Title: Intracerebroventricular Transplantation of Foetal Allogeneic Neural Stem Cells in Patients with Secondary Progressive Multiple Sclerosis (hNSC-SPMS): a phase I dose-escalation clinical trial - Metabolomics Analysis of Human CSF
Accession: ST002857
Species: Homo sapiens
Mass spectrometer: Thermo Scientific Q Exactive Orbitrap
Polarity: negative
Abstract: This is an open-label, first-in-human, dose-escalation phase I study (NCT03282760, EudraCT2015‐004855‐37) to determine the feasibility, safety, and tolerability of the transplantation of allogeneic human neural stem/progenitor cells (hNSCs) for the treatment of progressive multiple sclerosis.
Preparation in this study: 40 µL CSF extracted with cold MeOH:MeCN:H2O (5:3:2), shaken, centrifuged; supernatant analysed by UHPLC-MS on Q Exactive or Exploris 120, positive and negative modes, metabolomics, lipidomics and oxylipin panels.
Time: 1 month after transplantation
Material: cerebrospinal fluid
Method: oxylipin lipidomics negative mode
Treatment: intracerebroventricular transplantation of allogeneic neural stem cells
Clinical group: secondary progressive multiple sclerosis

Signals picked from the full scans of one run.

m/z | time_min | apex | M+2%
655.087 | 5.88 | 1.1e5 | -
165.102 | 5.88 | 2.7e4 | -
283.264 | 5.89 | 1.1e5 | -
752.195 | 5.89 | 6.5e4 | -
753.196 | 5.89 | 5.2e4 | -
766.209 | 5.89 | 3.6e4 | -
614.131 | 5.89 | 2.2e4 | -
417.071 | 5.89 | 1.9e4 | -
567.088 | 5.90 | 2.0e5 | -
719.150 | 5.90 | 1.6e5 | 84
563.130 | 5.90 | 5.9e4 | -
594.628 | 5.90 | 3.6e4 | -
767.208 | 5.90 | 3.5e4 | -
774.207 | 5.90 | 3.0e4 | -
570.087 | 5.90 | 2.1e4 | -
727.110 | 5.91 | 3.2e4 | -
117.008 | 5.91 | 2.0e4 | -
773.206 | 5.92 | 4.0e4 | -
449.313 | 5.92 | 3.7e4 | -
129.032 | 5.92 | 3.7e4 | -
659.158 | 5.92 | 2.8e4 | -
251.140 | 5.92 | 2.5e4 | -
127.039 | 5.92 | 2.0e4 | -
224.031 | 5.92 | 1.0e5 | -
141.029 | 5.92 | 2.0e4 | -
126.018 | 5.93 | 3.0e4 | -
161.059 | 5.94 | 2.0e4 | -
491.359 | 5.96 | 6.2e4 | -
767.532 | 5.96 | 4.1e4 | -
151.061 | 5.96 | 2.6e4 | -
248.104 | 5.96 | 2.1e4 | -
297.153 | 5.96 | 2.0e4 | -
114.074 | 5.96 | 1.9e4 | -
741.517 | 5.96 | 3.3e4 | -
223.120 | 5.96 | 2.8e4 | -
781.548 | 5.98 | 4.4e4 | -
795.563 | 5.99 | 4.4e4 | -
473.400 | 5.99 | 3.8e4 | -
189.041 | 6.00 | 2.4e4 | -
186.041 | 6.00 | 2.2e4 | -
127.039 | 6.00 | 2.6e4 | -
141.030 | 6.00 | 2.0e4 | -
214.062 | 6.00 | 2.0e4 | -
163.070 | 6.01 | 2.2e4 | -
223.376 | 6.01 | 2.5e4 | -
165.261 | 6.01 | 2.4e4 | -
234.088 | 6.01 | 2.3e4 | -
226.073 | 6.02 | 2.2e4 | -
196.051 | 6.02 | 2.2e4 | -
226.119 | 6.03 | 2.4e4 | -
240.089 | 6.04 | 2.2e4 | -
220.072 | 6.04 | 2.2e4 | -
194.046 | 6.04 | 2.1e4 | -
211.073 | 6.04 | 1.9e4 | -
497.093 | 6.05 | 3.0e4 | -
114.074 | 6.05 | 2.3e4 | -
142.015 | 6.05 | 2.0e4 | -
141.045 | 6.05 | 4.6e4 | -
209.083 | 6.05 | 1.9e4 | -
200.046 | 6.06 | 2.6e4 | -
113.023 | 6.06 | 1.9e4 | -
141.055 | 6.06 | 1.9e4 | -
233.129 | 6.07 | 2.1e4 | -
122.011 | 6.07 | 2.3e4 | -
463.234 | 6.09 | 2.1e4 | -
160.070 | 6.09 | 2.0e4 | -
212.104 | 6.09 | 2.0e4 | -
185.071 | 6.10 | 2.4e4 | -
215.057 | 6.10 | 2.3e4 | -
160.062 | 6.11 | 2.2e4 | -
205.061 | 6.12 | 2.3e4 | -
156.019 | 6.12 | 2.3e4 | -
117.008 | 6.12 | 2.2e4 | -
127.039 | 6.12 | 2.2e4 | -
258.125 | 6.12 | 2.0e4 | -
174.041 | 6.13 | 2.2e4 | -
184.087 | 6.13 | 2.1e4 | -
148.058 | 6.13 | 2.0e4 | -
202.108 | 6.13 | 2.2e4 | -
155.090 | 6.14 | 2.1e4 | -
673.098 | 6.15 | 2.1e4 | -
618.478 | 6.16 | 5.6e4 | -
208.097 | 6.16 | 2.6e4 | -
159.040 | 6.16 | 2.6e4 | -
294.146 | 6.16 | 2.5e4 | -
201.066 | 6.16 | 2.3e4 | -
256.130 | 6.16 | 2.1e4 | -
141.055 | 6.17 | 2.2e4 | -
231.114 | 6.17 | 2.0e4 | -
226.119 | 6.17 | 2.5e4 | -
214.062 | 6.17 | 2.0e4 | -
171.113 | 6.18 | 2.7e4 | -
108.008 | 6.18 | 2.2e4 | -
120.008 | 6.18 | 1.9e4 | -
115.014 | 6.19 | 2.7e4 | -
189.041 | 6.19 | 1.9e4 | -
202.073 | 6.20 | 2.5e4 | -
145.059 | 6.20 | 2.2e4 | -
172.038 | 6.20 | 2.1e4 | -
233.093 | 6.20 | 2.1e4 | -
119.043 | 6.20 | 1.9e4 | -
134.011 | 6.21 | 2.4e4 | -
112.075 | 6.22 | 2.2e4 | -
213.124 | 6.22 | 2.0e4 | -
160.062 | 6.22 | 2.3e4 | -
391.073 | 6.22 | 2.1e4 | -
248.104 | 6.24 | 2.2e4 | -
196.072 | 6.25 | 2.6e4 | -
222.078 | 6.26 | 2.2e4 | -
128.012 | 6.26 | 2.0e4 | -
120.008 | 6.26 | 2.0e4 | -
189.041 | 6.27 | 2.1e4 | -
215.057 | 6.28 | 2.2e4 | -
209.083 | 6.28 | 2.2e4 | -
202.108 | 6.28 | 2.0e4 | -
151.061 | 6.30 | 2.5e4 | -
224.129 | 6.30 | 2.5e4 | -
225.160 | 6.30 | 2.2e4 | -
112.075 | 6.30 | 2.1e4 | -
196.051 | 6.30 | 2.1e4 | -
153.029 | 6.31 | 2.3e4 | -
114.074 | 6.31 | 2.1e4 | -
132.032 | 6.32 | 2.5e4 | -
463.234 | 6.32 | 1.9e4 | -
115.919 | 6.34 | 2.0e4 | -
187.941 | 6.34 | 2.7e4 | -
214.062 | 6.34 | 2.4e4 | -
249.978 | 6.34 | 2.2e4 | -
205.061 | 6.35 | 2.3e4 | -
242.055 | 6.35 | 2.1e4 | -
253.119 | 6.36 | 2.2e4 | -
746.139 | 6.36 | 2.0e4 | -
172.038 | 6.38 | 2.3e4 | -
193.072 | 6.38 | 2.1e4 | -
435.082 | 6.40 | 2.0e4 | -
189.085 | 6.40 | 2.0e4 | -
239.103 | 6.40 | 2.0e4 | -
447.082 | 6.40 | 2.5e4 | -
463.234 | 6.40 | 2.1e4 | -
271.120 | 6.41 | 2.1e4 | -
214.108 | 6.41 | 1.9e4 | -
120.027 | 6.41 | 2.5e4 | -
194.047 | 6.41 | 2.4e4 | -
202.108 | 6.42 | 2.3e4 | -
258.125 | 6.42 | 2.0e4 | -
215.082 | 6.43 | 2.0e4 | -
220.072 | 6.43 | 2.4e4 | -
262.120 | 6.43 | 1.9e4 | -
226.119 | 6.44 | 2.3e4 | -
245.984 | 6.44 | 2.3e4 | -
122.011 | 6.44 | 2.2e4 | -
411.158 | 6.45 | 2.4e4 | -
214.108 | 6.45 | 2.3e4 | -
567.088 | 6.46 | 2.5e4 | -
209.083 | 6.46 | 2.4e4 | -
162.019 | 6.46 | 2.1e4 | -
120.008 | 6.46 | 2.1e4 | -
212.104 | 6.46 | 1.9e4 | -
176.071 | 6.47 | 2.4e4 | -
193.051 | 6.47 | 2.1e4 | -
225.089 | 6.47 | 2.0e4 | -
161.054 | 6.47 | 2.1e4 | -
132.032 | 6.47 | 2.1e4 | -
127.039 | 6.48 | 2.2e4 | -
155.090 | 6.48 | 2.2e4 | -
235.145 | 6.48 | 2.2e4 | -
211.073 | 6.49 | 2.8e4 | -
208.097 | 6.49 | 2.4e4 | -
265.148 | 6.49 | 2.3e4 | -
215.082 | 6.49 | 2.0e4 | -
141.055 | 6.49 | 2.0e4 | -
169.039 | 6.50 | 1.9e4 | -
294.146 | 6.51 | 2.3e4 | -
151.061 | 6.51 | 2.2e4 | -
272.151 | 6.51 | 2.2e4 | -
100.932 | 6.51 | 2.1e4 | -
225.160 | 6.51 | 2.2e4 | -
112.075 | 6.51 | 2.2e4 | -
196.051 | 6.52 | 2.3e4 | -
189.041 | 6.52 | 2.2e4 | -
252.135 | 6.52 | 2.1e4 | -
108.008 | 6.53 | 2.5e4 | -
148.059 | 6.53 | 2.2e4 | -
201.066 | 6.53 | 2.5e4 | -
142.015 | 6.53 | 2.3e4 | -
249.978 | 6.54 | 2.4e4 | -
119.043 | 6.55 | 2.5e4 | -
226.119 | 6.55 | 2.3e4 | -
151.061 | 6.55 | 2.2e4 | -
163.070 | 6.56 | 2.4e4 | -
146.046 | 6.56 | 2.1e4 | -
141.030 | 6.56 | 2.1e4 | -
213.124 | 6.56 | 2.0e4 | -
229.073 | 6.58 | 2.7e4 | -
248.104 | 6.58 | 2.6e4 | -
567.088 | 6.58 | 1.9e4 | -
159.019 | 6.59 | 2.5e4 | -
162.019 | 6.59 | 2.0e4 | -
224.129 | 6.60 | 2.3e4 | -
224.104 | 6.60 | 2.3e4 | -
196.051 | 6.61 | 2.3e4 | -
202.108 | 6.62 | 2.2e4 | -
174.041 | 6.63 | 2.3e4 | -
160.039 | 6.63 | 2.1e4 | -
122.011 | 6.63 | 2.3e4 | -
252.135 | 6.63 | 1.9e4 | -
180.056 | 6.64 | 2.5e4 | -
128.012 | 6.65 | 2.1e4 | -
242.055 | 6.65 | 2.3e4 | -
208.097 | 6.66 | 2.4e4 | -
214.109 | 6.66 | 2.1e4 | -
225.160 | 6.67 | 2.0e4 | -
160.062 | 6.67 | 2.3e4 | -
233.129 | 6.67 | 2.2e4 | -
141.055 | 6.69 | 2.3e4 | -
189.041 | 6.69 | 2.1e4 | -
249.978 | 6.70 | 2.1e4 | -
242.093 | 6.71 | 2.0e4 | -
119.043 | 6.72 | 2.7e4 | -
222.078 | 6.72 | 2.6e4 | -
127.039 | 6.72 | 2.3e4 | -
171.043 | 6.72 | 2.1e4 | -
161.054 | 6.73 | 2.1e4 | -
153.030 | 6.73 | 2.0e4 | -
155.090 | 6.73 | 2.3e4 | -
226.098 | 6.73 | 2.2e4 | -
245.984 | 6.73 | 2.2e4 | -
732.177 | 6.74 | 2.4e4 | -
168.019 | 6.74 | 2.1e4 | -
231.114 | 6.74 | 2.1e4 | -
411.158 | 6.74 | 2.1e4 | -
228.078 | 6.74 | 2.3e4 | -
128.012 | 6.74 | 2.0e4 | -
142.015 | 6.74 | 1.9e4 | -
112.075 | 6.76 | 2.0e4 | -
263.140 | 6.76 | 1.9e4 | -
225.089 | 6.78 | 2.1e4 | -
191.101 | 6.78 | 2.0e4 | -
262.120 | 6.79 | 1.9e4 | -
248.104 | 6.80 | 2.2e4 | -
193.072 | 6.80 | 2.2e4 | -
107.995 | 6.80 | 2.0e4 | -
249.978 | 6.81 | 2.2e4 | -
497.093 | 6.81 | 2.0e4 | -
166.069 | 6.81 | 1.9e4 | -
108.008 | 6.82 | 2.1e4 | -
272.151 | 6.84 | 2.4e4 | -
196.051 | 6.84 | 2.2e4 | -
201.103 | 6.84 | 2.1e4 | -
225.160 | 6.84 | 2.1e4 | -
411.158 | 6.85 | 2.3e4 | -
239.104 | 6.85 | 2.1e4 | -
226.119 | 6.86 | 2.2e4 | -
223.073 | 6.86 | 2.0e4 | -
340.204 | 6.87 | 2.0e4 | -
156.019 | 6.87 | 2.5e4 | -
128.012 | 6.87 | 2.1e4 | -
200.046 | 6.89 | 2.6e4 | -
194.047 | 6.89 | 2.5e4 | -
122.011 | 6.89 | 2.1e4 | -
177.041 | 6.89 | 2.0e4 | -
523.080 | 6.90 | 2.2e4 | -
119.043 | 6.91 | 2.3e4 | -
141.030 | 6.91 | 2.2e4 | -
108.008 | 6.91 | 2.1e4 | -
117.008 | 6.92 | 2.0e4 | -
224.031 | 6.93 | 5.7e4 | -
172.038 | 6.93 | 2.5e4 | -
142.015 | 6.94 | 1.9e4 | -
213.124 | 6.95 | 2.2e4 | -
732.177 | 6.95 | 1.9e4 | -
258.135 | 6.96 | 2.1e4 | -
248.104 | 6.98 | 2.1e4 | -
